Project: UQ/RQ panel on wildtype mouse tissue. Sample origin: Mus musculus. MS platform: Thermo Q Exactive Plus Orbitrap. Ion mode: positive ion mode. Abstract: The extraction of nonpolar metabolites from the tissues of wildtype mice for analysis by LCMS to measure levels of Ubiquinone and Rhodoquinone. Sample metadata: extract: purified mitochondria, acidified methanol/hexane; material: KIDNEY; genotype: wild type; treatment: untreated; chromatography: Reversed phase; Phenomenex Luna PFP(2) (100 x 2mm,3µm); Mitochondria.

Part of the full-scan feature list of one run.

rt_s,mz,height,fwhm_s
589,863.568,3.7e4,1
589,994.440,3.3e4,2
589,858.533,9.8e4,5
589,833.421,9.7e4,8
589,927.519,6.5e4,3
589,798.551,5.8e4,3
589,989.425,5.6e4,1
589,886.444,5.5e4,4
589,996.471,3.5e4,1
589,907.447,7.3e4,2
589,877.565,7.7e4,1
589,844.444,7.3e4,2
589,841.422,6.5e4,11
589,973.445,5.5e4,2
589,959.454,4.2e4,1
589,920.487,4.0e4,1
589,952.492,3.7e4,1
589,951.504,3.6e4,2
589,954.458,3.6e4,3
589,997.422,3.3e4,2
589,857.407,1.0e5,8
589,882.459,9.6e4,1
589,925.505,9.1e4,12
589,855.404,8.3e4,7
589,859.411,7.9e4,5
589,607.508,5.9e4,5
589,725.531,5.5e4,8
589,992.457,3.7e4,1
589,982.476,3.6e4,5
590,933.565,1.2e5,3
590,897.470,1.0e5,13
590,984.457,5.5e4,7
590,968.495,1.1e5,13
590,890.461,1.1e5,3
590,914.428,7.9e4,8
590,934.537,7.1e4,1
590,960.445,5.6e4,6
590,978.446,4.7e4,8
590,799.679,6.9e4,21
590,840.582,9.1e4,9
590,962.452,5.6e4,3
590,902.429,5.5e4,6
590,975.424,5.1e4,4
590,873.471,4.8e4,1
590,939.454,1.2e5,12
590,913.444,8.0e4,4
590,991.387,7.1e4,2
590,771.579,6.5e4,3
590,986.450,6.2e4,4
590,871.457,3.4e4,6
590,880.423,1.2e5,8
590,933.543,1.2e5,1
590,861.434,6.8e4,5
590,973.438,5.7e4,5
590,860.419,5.1e4,3
590,931.420,9.9e4,7
590,935.438,8.3e4,4
590,989.404,6.4e4,2
590,847.464,4.3e4,1
590,843.452,3.7e4,1
590,831.415,1.0e5,8
590,926.521,6.6e4,2
590,932.441,6.5e4,4
590,946.502,5.3e4,2
590,963.471,5.2e4,3
590,846.465,4.7e4,5
590,848.616,3.8e4,6
590,998.480,3.5e4,3
591,864.443,1.1e5,1
591,824.465,9.3e4,1
591,907.459,6.5e4,2
591,841.576,3.3e4,13
591,971.439,5.1e4,3
591,826.567,4.2e4,3
591,959.452,4.0e4,5
591,985.436,3.8e4,1
591,896.463,1.2e5,10
591,898.465,1.0e5,10
591,991.396,7.1e4,1
591,961.466,6.8e4,3
591,908.445,6.4e4,2
591,977.444,5.6e4,4
591,936.461,5.1e4,3
591,800.657,5.1e4,12
591,861.559,4.1e4,3
591,976.426,3.6e4,1
591,832.423,1.1e5,7
591,988.469,7.8e4,8
591,990.471,7.0e4,8
591,995.407,6.0e4,7
591,924.496,5.9e4,6
591,838.419,5.8e4,8
591,873.454,5.5e4,3
591,992.420,3.5e4,1
591,850.476,1.3e5,15
591,890.433,1.2e5,2
591,993.404,6.2e4,5
591,970.485,5.7e4,6
591,972.446,4.7e4,5
591,903.439,3.8e4,3
